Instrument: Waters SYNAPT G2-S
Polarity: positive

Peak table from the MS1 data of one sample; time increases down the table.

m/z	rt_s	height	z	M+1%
321.884	25	1.4e2	-	-
195.087	28	3.2e2	-	-
114.092	48	2.0e3	-	-
187.108	48	1.9e3	-	-
233.113	48	1.7e3	-	-
197.092	48	1.6e3	-	-
453.125	48	1.5e3	-	-
204.086	52	2.1e3	-	-
142.939	52	1.1e3	-	-
136.015	56	1.7e3	-	-
297.108	56	1.6e3	-	-
272.124	56	1.6e3	-	-
173.056	56	1.2e3	-	-
101.976	56	4.2e2	-	-
197.006	61	1.4e3	-	-
418.131	61	9.6e2	-	-
173.961	61	8.4e2	-	-
361.007	61	7.8e2	-	-
365.041	61	7.0e2	-	-
284.075	61	6.0e2	-	-
145.966	61	5.3e2	-	-
206.045	61	3.8e2	-	-
378.139	64	7.6e2	-	-
224.054	64	7.4e2	-	-
124.992	64	7.0e2	-	-
193.930	64	4.3e2	-	-
303.071	69	1.7e3	-	-
349.139	69	1.4e3	-	-
230.082	69	1.2e3	-	-
113.964	69	1.0e3	-	-
235.081	69	9.3e2	-	-
295.086	69	9.0e2	-	-
332.113	69	8.5e2	-	-
331.130	69	6.6e2	-	-
209.092	69	4.2e2	-	-
227.077	72	1.7e3	-	-
168.029	72	1.4e3	-	-
270.109	72	1.2e3	-	-
354.129	72	1.1e3	-	-
230.140	72	1.1e3	-	-
